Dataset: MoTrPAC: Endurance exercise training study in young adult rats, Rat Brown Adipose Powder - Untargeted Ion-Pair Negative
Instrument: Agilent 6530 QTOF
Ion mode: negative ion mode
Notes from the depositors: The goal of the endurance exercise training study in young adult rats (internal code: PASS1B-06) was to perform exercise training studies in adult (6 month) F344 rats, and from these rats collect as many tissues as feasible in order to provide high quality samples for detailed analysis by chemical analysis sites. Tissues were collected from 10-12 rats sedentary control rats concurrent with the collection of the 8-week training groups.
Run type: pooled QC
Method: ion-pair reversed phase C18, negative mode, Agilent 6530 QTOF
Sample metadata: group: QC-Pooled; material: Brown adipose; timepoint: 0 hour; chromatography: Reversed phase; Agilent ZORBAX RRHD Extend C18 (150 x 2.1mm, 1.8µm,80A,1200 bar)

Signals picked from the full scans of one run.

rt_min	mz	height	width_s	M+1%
12.47	414.261	7.4e3	6	20
12.47	924.127	3.0e3	7	24
12.47	1009.103	2.7e3	7	25
12.47	126.989	1.9e3	6	-
12.47	833.131	1.9e3	6	-
12.50	545.026	1.9e3	13	-
12.59	1075.703	2.2e3	37	-
12.60	595.027	1.7e3	20	-
12.64	599.260	2.9e3	6	30
12.65	597.246	3.7e3	6	39
12.65	510.254	2.6e3	5	-
12.65	682.226	2.2e3	8	37
12.67	760.477	2.8e3	6	44
12.67	454.051	1.9e3	8	-
12.67	571.036	1.8e3	15	-
12.77	423.009	1.8e3	20	-
12.77	683.039	1.8e3	3	-
12.80	437.025	2.0e3	14	-
12.82	1160.679	1.8e3	52	-
12.84	864.181	8.4e3	7	31
12.84	886.161	2.9e3	7	33
12.84	527.027	2.0e3	12	-
12.87	687.037	2.4e3	15	-
12.87	433.015	1.7e3	17	-
12.89	589.029	2.5e3	26	-
12.89	425.338	2.2e3	8	-
12.89	431.288	2.0e3	8	-
12.90	593.028	2.2e3	21	-
12.90	663.018	2.2e3	12	-
12.90	723.045	2.2e3	6	-
12.90	531.026	2.1e3	7	-
12.90	709.041	2.1e3	4	-
12.90	721.033	1.8e3	16	-
12.92	603.036	2.2e3	13	-
12.92	541.032	2.1e3	14	-
12.92	455.014	1.8e3	5	-
12.92	400.245	1.8e3	5	-
12.94	499.022	2.1e3	24	-
12.94	525.030	2.0e3	19	-
12.94	571.032	1.8e3	6	-
12.95	467.013	2.8e3	28	-
12.95	669.032	2.8e3	8	-
12.95	675.041	2.1e3	15	-
12.97	637.043	2.4e3	7	-
12.97	441.002	2.1e3	7	-
12.97	521.023	1.8e3	14	-
12.99	565.030	2.7e3	10	-
13.00	558.328	4.5e3	5	29
13.00	559.034	2.8e3	29	-
13.00	533.025	2.8e3	21	-
13.00	515.026	2.4e3	17	-
13.00	531.019	2.2e3	6	54
13.00	501.028	2.1e3	25	-
13.00	463.013	2.0e3	5	-
13.02	428.276	3.3e3	6	-
13.02	563.022	3.1e3	12	-
13.02	507.014	2.4e3	6	-
13.02	785.046	2.1e3	8	-
13.02	469.017	2.0e3	28	-
13.02	509.017	2.0e3	12	-
13.04	587.029	2.9e3	26	-
13.04	523.018	2.5e3	15	-
13.04	511.023	2.4e3	23	-
13.04	703.038	2.3e3	20	-
13.04	471.014	1.8e3	26	-
13.04	465.015	1.8e3	34	-
13.05	561.026	2.6e3	16	-
13.05	573.031	2.4e3	16	-
13.05	481.021	2.3e3	6	-
13.05	437.019	1.8e3	18	-
13.07	553.019	2.7e3	7	-
13.07	655.035	2.6e3	11	-
13.07	455.016	2.3e3	10	-
13.07	161.913	2.0e3	48	-
13.07	493.020	1.7e3	18	-
13.09	549.021	3.3e3	16	-
13.09	515.017	2.3e3	18	-
13.09	491.016	2.2e3	11	-
13.09	143.107	2.0e3	6	-
13.09	521.023	1.8e3	8	-
13.10	727.031	3.3e3	19	39
13.10	585.033	2.8e3	20	-
13.10	496.275	2.6e3	6	-
13.10	401.337	2.4e3	10	-
13.12	251.096	4.5e3	5	-
13.12	385.271	2.9e3	7	-
13.12	610.046	1.8e3	7	-
13.14	749.051	2.6e3	11	-
13.14	831.039	1.8e3	11	-
13.15	498.289	3.2e3	5	-
13.15	529.023	2.8e3	32	-
13.15	487.018	2.5e3	14	-
13.15	531.024	2.2e3	5	-
13.17	378.154	3.2e3	7	-
13.17	713.040	3.0e3	11	-
13.17	715.046	2.4e3	10	-
13.17	473.012	2.4e3	21	-
13.17	574.028	1.8e3	13	-
13.19	577.031	3.5e3	29	54
13.19	789.042	2.3e3	18	-
13.19	853.036	1.9e3	12	-
13.19	477.010	1.8e3	35	-
13.19	662.043	1.7e3	14	-
13.19	590.040	1.7e3	15	-
13.20	565.027	3.8e3	25	43
13.20	621.029	3.3e3	37	-
13.20	529.017	2.6e3	33	-
13.20	807.043	2.6e3	16	44
13.20	503.016	2.4e3	40	-
13.20	845.047	2.2e3	22	-
13.20	636.030	1.8e3	14	-
13.22	627.031	3.8e3	31	-
13.22	659.033	3.8e3	64	-
13.22	549.020	3.8e3	29	40
13.22	505.013	3.7e3	55	-
13.22	609.034	3.7e3	38	60
13.22	685.038	3.5e3	47	45
13.22	561.032	3.3e3	12	-
13.22	499.015	2.3e3	30	-
13.22	859.042	1.8e3	10	-
13.22	696.042	1.7e3	20	-
13.24	673.039	4.3e3	41	-
13.24	645.030	4.3e3	34	-
13.24	631.024	3.3e3	24	-
13.24	855.047	2.4e3	18	-
13.24	483.012	2.2e3	22	-
13.24	493.014	2.1e3	21	-
13.24	897.041	1.8e3	19	-
13.24	736.056	1.7e3	6	-
13.25	591.029	3.9e3	40	-
13.25	559.024	3.2e3	40	-
13.25	545.025	2.7e3	52	-
13.25	553.022	2.7e3	21	-
13.25	507.017	2.2e3	33	-
13.25	865.044	1.8e3	12	-
13.27	601.029	5.4e3	45	38
13.27	595.027	4.2e3	56	-
13.27	581.024	4.1e3	46	-
13.27	597.030	4.1e3	43	49
13.27	647.036	4.0e3	27	48
13.27	639.037	3.9e3	42	-
13.27	715.036	3.5e3	8	-
13.27	563.025	3.4e3	41	-
13.27	571.024	2.9e3	37	-
13.27	885.043	2.0e3	17	-
13.27	435.005	1.8e3	23	-
13.27	568.022	1.8e3	28	-
13.29	643.035	4.1e3	38	-
13.29	613.027	4.0e3	50	-
13.29	523.010	3.7e3	36	-
13.29	593.024	3.6e3	45	-
13.29	515.017	3.2e3	34	44
13.29	735.033	3.1e3	10	-
13.29	497.019	2.8e3	24	-
13.29	487.012	2.7e3	25	-
13.29	543.024	2.6e3	50	-
13.29	455.011	2.3e3	20	-
13.29	477.018	2.2e3	34	-
13.29	708.030	2.1e3	10	-
13.29	479.019	1.9e3	14	-
13.29	606.037	1.9e3	37	-
13.29	674.040	1.9e3	13	-
13.29	887.043	1.8e3	16	-
13.29	453.011	1.7e3	34	-
13.30	587.023	4.6e3	29	-
13.30	615.031	4.4e3	37	-
13.30	551.024	4.2e3	44	-
13.30	641.033	3.8e3	51	-
13.30	625.034	3.6e3	32	-
13.30	617.028	3.4e3	28	-
13.30	557.027	3.0e3	37	-
13.30	936.234	2.7e3	7	-
13.30	847.048	2.4e3	22	-
13.30	620.031	2.2e3	25	-
13.30	463.004	2.1e3	42	-
13.30	467.017	2.1e3	12	-
13.30	451.010	2.0e3	22	-
13.30	919.059	1.9e3	24	-
13.30	907.059	1.9e3	27	-
13.30	722.040	1.9e3	20	-
13.30	704.042	1.9e3	16	-
13.30	608.036	1.8e3	22	-
13.32	569.024	5.2e3	49	42
13.32	689.036	4.5e3	50	-
13.32	669.039	4.4e3	20	-
13.32	629.035	4.3e3	30	-
13.32	645.031	4.3e3	31	-
13.32	661.035	4.3e3	42	-
13.32	537.019	3.9e3	44	-
13.32	579.030	3.9e3	32	-
13.32	631.031	3.9e3	12	-
13.32	733.047	3.7e3	23	44
13.32	671.041	3.5e3	40	69
13.32	561.020	3.5e3	29	42
13.32	573.021	3.4e3	34	40
13.32	914.196	3.4e3	7	38
13.32	835.047	3.3e3	22	-
13.32	589.032	3.2e3	31	-
13.32	519.021	3.0e3	49	-
13.32	527.017	2.9e3	17	-
